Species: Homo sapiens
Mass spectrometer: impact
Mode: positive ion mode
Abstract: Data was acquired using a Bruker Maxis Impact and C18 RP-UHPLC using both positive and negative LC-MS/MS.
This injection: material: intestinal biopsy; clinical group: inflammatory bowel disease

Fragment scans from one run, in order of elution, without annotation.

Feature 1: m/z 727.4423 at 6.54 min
#M/Z INTENSITY
727.4340 100
133.0852 7
166.0934 5
177.1152 4
451.2370 4
247.2059 4
144.0784 4
232.1287 4
89.0604 4
724.4252 3
407.2065 3

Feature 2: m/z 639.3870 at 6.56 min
#M/Z INTENSITY
639.3817 100
636.8711 7
133.0853 5
247.2034 4
177.1097 4
602.0199 4
636.3719 3
144.0775 3
124.0789 3
188.1039 2
89.0601 2

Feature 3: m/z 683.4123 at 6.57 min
#M/Z INTENSITY
683.4080 100
133.0849 11
247.2055 8
124.0775 5
188.1034 4
680.3889 4
680.8935 4
221.1388 4
89.0609 4

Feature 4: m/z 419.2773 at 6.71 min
#M/Z INTENSITY
419.2768 100
339.2194 21
357.2300 14
340.2249 8
321.2110 8
358.2366 7
375.2392 6
293.1308 4

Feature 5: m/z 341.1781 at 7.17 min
#M/Z INTENSITY
341.1785 100
251.0950 5
241.0736 5
223.0660 4
201.0432 4
189.0439 3
171.0318 3
110.9740 3
233.0861 3
263.0981 3
229.0737 3
202.0521 2
242.0820 2
146.9937 2
177.0543 2
155.0406 2

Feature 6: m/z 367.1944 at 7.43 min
#M/Z INTENSITY
367.1944 100
237.0813 5
227.0567 4
215.0601 3
205.0381 3
105.0003 3
123.0136 3
209.0466 3
255.0858 2
141.0241 2
151.0063 2
191.0389 2
187.0279 2
137.0285 2
267.0902 2
84.9606 1
228.0650 1
56.9668 1
170.0236 1
229.0701 1
169.0530 1
210.0554 1

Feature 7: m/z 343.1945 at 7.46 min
#M/Z INTENSITY
343.1941 100
241.0766 5
211.0639 5
223.0648 4
123.0107 4
189.0395 4
183.0328 3
171.0318 3
229.0735 3
267.0860 3
104.9999 3
151.0056 3
128.9851 3
201.0460 2
155.0370 2
165.0224 2
193.0359 2
193.0558 2
281.1076 2
98.9737 2
110.9738 2

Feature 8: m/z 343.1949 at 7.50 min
#M/Z INTENSITY
343.1945 100
229.0713 5
202.0517 4
211.0621 4
337.2036 4
321.2241 4
341.1816 3

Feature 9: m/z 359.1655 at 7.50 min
#M/Z INTENSITY
337.2047 100
319.1948 23
338.2037 19
355.2112 10
320.1945 7
131.0009 6
192.9982 6
185.0089 5
177.0215 4

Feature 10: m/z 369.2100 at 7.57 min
#M/Z INTENSITY
369.2108 100
297.4891 9
251.0980 8
317.4982 7
128.9861 7
307.4926 5

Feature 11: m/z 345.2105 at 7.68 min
#M/Z INTENSITY
345.2104 100
128.9873 9
283.1217 5

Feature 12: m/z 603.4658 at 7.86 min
#M/Z INTENSITY
339.2207 100
357.2312 38
340.2238 24
321.2103 20
358.2329 7
322.2119 3
341.2223 2
362.2343 2

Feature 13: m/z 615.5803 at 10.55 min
#M/Z INTENSITY
615.5773 100
284.8133 4

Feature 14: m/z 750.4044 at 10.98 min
#M/Z INTENSITY
709.3799 100
710.3820 46
711.3802 44
712.3804 23
226.9497 4
216.9203 4
750.4087 2
80.9471 2

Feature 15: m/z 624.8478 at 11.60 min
#M/Z INTENSITY
622.0272 100
623.0295 18
540.0053 11
226.9515 5
558.0164 4
158.9651 3
477.9909 3
393.9707 3
216.9249 2
475.9920 2
541.0076 2
90.9762 2
415.9677 2
455.9843 2
413.9784 1
331.9535 1
218.9191 1

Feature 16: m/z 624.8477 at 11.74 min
#M/Z INTENSITY
622.0281 100
623.0303 17
540.0043 13
226.9511 6
558.0171 4
158.9620 3
477.9878 3
475.9933 3
216.9200 2
351.9616 2
393.9740 2
455.9871 2
541.0097 2
371.9657 1
90.9761 1
331.9562 1
218.9246 1
415.9711 1
413.9790 1
478.9991 1
353.9559 1

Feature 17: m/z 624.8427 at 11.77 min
#M/Z INTENSITY
622.0279 100
623.0300 18
540.0045 12
226.9523 7
158.9639 6
477.9874 5
216.9228 5
558.0153 4
393.9693 3
413.9770 3
475.9977 3
218.9175 2
90.9757 2
415.9675 2
331.9532 2
455.9908 2
621.4134 1
541.0106 1
416.9376 1
227.9559 1

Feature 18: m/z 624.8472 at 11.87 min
#M/Z INTENSITY
622.0282 100
623.0297 16
540.0070 11
226.9519 7
477.9868 6
216.9227 5
158.9622 4
558.0103 3
393.9695 3
475.9895 3
455.9868 2
218.9203 2
413.9785 2
415.9724 2
90.9761 2
457.9805 2
351.9598 1
541.0020 1
559.0195 1
333.9507 1
